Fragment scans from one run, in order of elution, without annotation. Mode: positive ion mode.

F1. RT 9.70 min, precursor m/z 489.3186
ProductMz;Intensity [%]
489.320;100
487.352;10
486.832;10
481.254;8
419.234;5
333.187;7
177.114;8
166.090;8
144.080;6
133.084;14

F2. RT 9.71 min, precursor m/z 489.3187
ProductMz;Intensity [%]
489.319;100
487.348;9
481.269;6
333.188;4
331.171;5
289.163;8
221.137;6
177.111;6
166.085;9
144.074;8
133.085;14

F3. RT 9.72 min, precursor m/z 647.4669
ProductMz;Intensity [%]
647.466;100
645.439;3

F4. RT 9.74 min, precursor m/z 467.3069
ProductMz;Intensity [%]
467.306;100
333.186;7
177.114;6
144.081;8
133.086;14

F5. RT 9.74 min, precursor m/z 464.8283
ProductMz;Intensity [%]
421.238;56
177.117;59
144.076;100
133.086;62

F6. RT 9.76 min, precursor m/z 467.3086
ProductMz;Intensity [%]
467.308;100
377.223;11
177.116;19
133.088;16

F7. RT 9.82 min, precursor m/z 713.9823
ProductMz;Intensity [%]
422.239;21
421.236;35
419.226;16
377.212;42
375.195;18
333.186;36
313.305;20
300.229;16
210.120;27
199.122;19
188.103;34
177.114;60
166.092;76
144.076;75
133.087;100

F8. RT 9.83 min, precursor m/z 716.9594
ProductMz;Intensity [%]
716.960;100
419.218;4
377.206;5
232.125;5
221.140;6
188.103;7
177.110;9
166.090;6
144.076;5
133.085;6

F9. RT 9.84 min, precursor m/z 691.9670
ProductMz;Intensity [%]
463.252;25
419.216;25
378.221;25
377.211;65
333.184;48
289.168;27
287.143;25
221.141;28
210.116;25
188.103;59
178.116;23
177.113;100
166.089;92
144.078;83
135.101;33
133.086;73
124.082;25
117.091;26

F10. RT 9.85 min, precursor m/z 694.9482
ProductMz;Intensity [%]
694.946;100
692.496;27
691.981;3
691.491;29
569.308;3
377.208;5
333.190;6
221.136;5
188.100;9
177.112;8
166.090;7
144.077;9
133.086;11

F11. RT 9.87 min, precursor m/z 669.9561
ProductMz;Intensity [%]
657.360;21
443.305;20
421.238;21
377.211;35
375.201;20
333.186;19
289.169;19
265.163;16
221.138;21
210.116;21
188.100;20
177.110;62
175.100;16
166.090;32
144.078;37
133.086;100
124.080;19
102.065;21

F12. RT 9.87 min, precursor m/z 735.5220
ProductMz;Intensity [%]
735.520;100

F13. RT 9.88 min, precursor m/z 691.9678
ProductMz;Intensity [%]
177.112;100
166.089;61
144.075;85
133.086;78

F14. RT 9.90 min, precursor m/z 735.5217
ProductMz;Intensity [%]
735.521;100

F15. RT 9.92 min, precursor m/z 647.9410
ProductMz;Intensity [%]
613.346;51
421.235;46
377.211;52
333.185;34
210.115;39
177.112;93
166.088;39
144.076;73
133.087;100

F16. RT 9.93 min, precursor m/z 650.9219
ProductMz;Intensity [%]
650.922;17
648.472;87
647.467;100

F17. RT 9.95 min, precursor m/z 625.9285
ProductMz;Intensity [%]
419.214;18
377.213;27
333.190;18
300.234;12
284.263;35
283.263;100
210.115;17
188.100;18
177.111;32
166.089;34
161.121;18
144.078;56
133.086;65

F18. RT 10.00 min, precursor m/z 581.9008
ProductMz;Intensity [%]
569.310;11
457.306;11
427.302;11
377.209;26
333.186;24
284.268;20
283.262;100
222.141;13
221.140;24
217.098;11
210.117;13
188.102;27
177.113;65
166.090;19
144.077;43
133.087;90

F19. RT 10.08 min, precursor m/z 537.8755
ProductMz;Intensity [%]
419.224;48
289.165;35
283.264;39
188.098;34
177.112;87
144.073;45
133.087;100

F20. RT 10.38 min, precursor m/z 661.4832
ProductMz;Intensity [%]
661.482;100

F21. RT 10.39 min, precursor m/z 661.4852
ProductMz;Intensity [%]
661.483;100

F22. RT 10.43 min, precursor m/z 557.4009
ProductMz;Intensity [%]
557.401;100
555.391;4
327.206;3
301.160;14

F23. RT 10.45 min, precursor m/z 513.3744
ProductMz;Intensity [%]
513.375;100
511.357;5
258.138;3
257.138;24

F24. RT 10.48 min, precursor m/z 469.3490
ProductMz;Intensity [%]
469.350;100
213.111;17

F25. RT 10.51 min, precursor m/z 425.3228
ProductMz;Intensity [%]
425.323;100
408.379;4
380.388;5
243.287;6
169.085;5
166.122;5
138.130;7

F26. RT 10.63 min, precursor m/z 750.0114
ProductMz;Intensity [%]
750.004;50
221.139;35
210.119;37
188.105;47
177.113;55
166.091;100
144.078;63
133.085;75
102.070;32

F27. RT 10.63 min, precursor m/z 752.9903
ProductMz;Intensity [%]
752.990;100
210.114;6
166.090;5
144.078;9
133.087;6

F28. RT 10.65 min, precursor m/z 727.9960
ProductMz;Intensity [%]
463.242;28
377.207;29
333.186;30
221.140;50
188.102;47
177.111;79
166.090;100
144.075;70
134.088;36
133.087;71

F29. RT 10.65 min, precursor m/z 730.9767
ProductMz;Intensity [%]
730.976;100
210.115;6
188.105;7
177.113;6
166.087;7
144.079;16
133.085;15

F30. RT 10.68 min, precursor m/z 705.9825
ProductMz;Intensity [%]
421.247;26
377.212;31
353.220;26
333.182;25
289.163;31
232.121;30
221.137;51
188.101;33
177.113;100
166.088;43
144.078;64
133.088;78
127.148;28
124.079;31

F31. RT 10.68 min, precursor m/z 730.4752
ProductMz;Intensity [%]
730.471;100
728.479;5
188.099;5
177.112;12
166.090;5
144.074;7
133.088;8

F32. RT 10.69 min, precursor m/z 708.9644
ProductMz;Intensity [%]
708.965;100
421.244;3
377.221;4
221.138;4
210.115;4
188.104;9
177.113;8
166.092;4
144.076;5
133.088;9

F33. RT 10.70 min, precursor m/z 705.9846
ProductMz;Intensity [%]
515.359;19
457.310;22
421.244;29
377.215;29
375.199;17
333.187;15
289.164;17
254.136;16
232.128;21
221.141;21
188.104;72
177.111;23
175.097;15
166.089;32
144.076;52
133.087;100
124.085;17
111.117;20

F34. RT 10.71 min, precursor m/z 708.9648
ProductMz;Intensity [%]
708.964;100
701.382;5
188.101;11
177.112;6
166.088;7
144.076;13
133.086;13
131.071;5

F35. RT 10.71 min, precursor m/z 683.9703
ProductMz;Intensity [%]
613.334;18
479.224;17
377.218;31
333.187;15
309.186;18
221.138;35
210.115;16
188.105;29
177.115;59
166.090;66
155.097;17
144.077;82
134.090;19
133.088;100

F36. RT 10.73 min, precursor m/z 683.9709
ProductMz;Intensity [%]
613.336;19
551.289;18
437.228;15
427.298;14
421.236;24
377.213;40
336.256;14
333.186;20
221.137;24
210.117;32
199.131;14
188.104;36
178.116;23
177.112;67
166.091;70
144.077;60
133.087;100
124.082;14

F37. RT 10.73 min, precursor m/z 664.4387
ProductMz;Intensity [%]
664.436;100
210.119;3
177.111;6
166.090;10
144.077;5
133.085;4

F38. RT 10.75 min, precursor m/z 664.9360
ProductMz;Intensity [%]
664.937;100
657.356;2
465.265;2
457.314;2
422.244;2
421.238;2
377.213;5
375.192;2
333.189;2
254.140;3
221.137;2
210.116;2
188.099;2
177.112;5
166.090;8
144.077;13
134.089;2
133.086;8

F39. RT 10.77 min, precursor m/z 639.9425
ProductMz;Intensity [%]
569.289;18
529.367;16
469.332;14
463.239;19
421.240;17
377.214;21
333.189;31
221.137;22
210.118;27
188.102;32
177.111;100
166.091;53
155.102;15
144.077;51
133.086;45
131.073;19
122.062;14
111.117;13

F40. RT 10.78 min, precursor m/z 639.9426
ProductMz;Intensity [%]
613.339;23
471.334;22
441.302;25
421.240;35
377.211;63
333.190;32
289.167;23
265.168;39
232.135;24
221.137;91
188.100;35
177.113;92
166.090;93
144.077;100
133.086;93
131.075;22
124.079;23
111.118;25

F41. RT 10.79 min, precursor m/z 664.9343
ProductMz;Intensity [%]
664.936;100
663.429;6
188.107;6
177.114;8
144.076;11
133.085;7

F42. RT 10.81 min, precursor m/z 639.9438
ProductMz;Intensity [%]
525.282;25
513.402;18
485.338;23
469.337;18
421.238;37
419.218;27
377.210;44
333.185;29
331.180;19
265.164;19
210.111;21
188.104;40
177.112;100
175.097;18
166.091;57
144.077;72
133.086;92

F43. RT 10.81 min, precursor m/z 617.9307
ProductMz;Intensity [%]
615.438;100
613.337;49
569.320;24
441.319;19
421.238;32
419.227;19
377.214;46
333.188;37
265.161;15
221.137;68
188.103;44
177.113;95
166.088;74
146.095;16
144.077;81
134.087;24
133.086;90
117.093;25

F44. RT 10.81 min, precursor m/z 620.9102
ProductMz;Intensity [%]
620.909;100
613.334;2
471.329;2
465.273;2
441.306;3
377.218;5
349.182;3
333.190;3
297.316;2
178.115;2
177.114;2
166.090;5
144.078;8
133.088;2

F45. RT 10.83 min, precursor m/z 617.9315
ProductMz;Intensity [%]
615.440;52
613.337;23
513.376;19
421.239;16
377.210;29
375.204;26
333.189;37
289.163;18
221.137;42
210.115;19
199.094;19
188.104;20
177.112;80
166.091;35
144.077;57
133.086;100
124.081;18
102.066;23

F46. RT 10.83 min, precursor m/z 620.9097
ProductMz;Intensity [%]
620.908;100
551.310;4
481.260;3
421.228;4
378.218;3
377.208;6
333.183;3
232.127;3
221.139;3
188.100;4
177.114;5
166.089;9
144.079;4
133.088;7

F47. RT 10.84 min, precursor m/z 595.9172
ProductMz;Intensity [%]
569.307;20
499.364;17
463.237;16
457.296;16
421.241;34
377.212;46
333.183;18
221.137;22
210.114;24
195.122;16
188.102;25
177.112;67
166.089;39
144.077;78
133.086;100
124.081;40
117.089;41
102.069;20

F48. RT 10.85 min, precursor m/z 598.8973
ProductMz;Intensity [%]
598.897;100
485.347;2
421.237;4
377.223;2
333.191;3
289.164;3
221.139;4
210.114;4
188.100;2
177.114;5
166.088;5
144.076;6
133.086;9

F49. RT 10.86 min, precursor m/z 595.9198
ProductMz;Intensity [%]
569.322;29
421.238;28
419.236;26
377.215;42
334.191;24
333.186;56
287.146;22
265.167;44
254.146;27
221.139;60
210.116;31
199.131;27
188.105;31
177.112;100
166.091;44
144.078;93
134.091;25
133.086;94

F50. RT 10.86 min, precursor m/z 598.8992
ProductMz;Intensity [%]
598.896;100
377.216;3
289.160;3
221.144;4
166.090;13
144.076;9
133.084;8

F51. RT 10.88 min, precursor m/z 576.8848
ProductMz;Intensity [%]
576.884;100
421.233;5
377.215;6
221.135;4
177.112;9
144.078;7
133.085;11

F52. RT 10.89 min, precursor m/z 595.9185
ProductMz;Intensity [%]
501.334;37
333.188;29
177.114;46
144.077;100
133.088;80

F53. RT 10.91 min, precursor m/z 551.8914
ProductMz;Intensity [%]
525.287;35
421.242;31
333.192;39
221.138;60
177.112;100
166.088;35
144.080;41
133.087;80

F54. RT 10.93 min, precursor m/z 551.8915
ProductMz;Intensity [%]
525.282;24
435.217;19
421.238;20
377.214;22
221.139;30
178.109;34
177.112;54
166.091;35
155.100;22
144.077;50
133.088;100

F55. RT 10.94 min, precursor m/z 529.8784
ProductMz;Intensity [%]
527.381;42
525.295;66
421.239;36
333.189;57
331.177;38
221.137;27
210.117;36
177.112;61
166.087;40
144.076;85
133.085;100

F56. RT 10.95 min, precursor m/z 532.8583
ProductMz;Intensity [%]
532.859;100
525.285;8
421.236;5
377.214;6
333.184;6
221.135;6
188.103;5
177.114;10
144.076;12
133.085;13

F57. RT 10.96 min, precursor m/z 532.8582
ProductMz;Intensity [%]
532.857;100
455.339;7
421.236;8
377.211;5
177.111;13
144.080;8
133.086;14

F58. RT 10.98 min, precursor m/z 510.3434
ProductMz;Intensity [%]
510.342;100
481.256;6
377.209;5
333.188;6
177.109;6
144.077;6
133.086;6

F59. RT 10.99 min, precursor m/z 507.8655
ProductMz;Intensity [%]
481.254;46
421.240;77
377.211;43
333.190;40
177.113;100
144.077;86
133.088;73
102.071;38

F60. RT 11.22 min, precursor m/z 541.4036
ProductMz;Intensity [%]
541.402;100
258.131;9
257.133;10

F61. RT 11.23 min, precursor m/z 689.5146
ProductMz;Intensity [%]
689.516;100

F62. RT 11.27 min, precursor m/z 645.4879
ProductMz;Intensity [%]
645.488;100
643.479;2

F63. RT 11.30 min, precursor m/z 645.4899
ProductMz;Intensity [%]
645.487;100
643.476;5

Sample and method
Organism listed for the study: Homo sapiens
Mass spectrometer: maXis
Sample: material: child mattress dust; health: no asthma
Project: Mattress Dust
Tags: asthma
MassIVE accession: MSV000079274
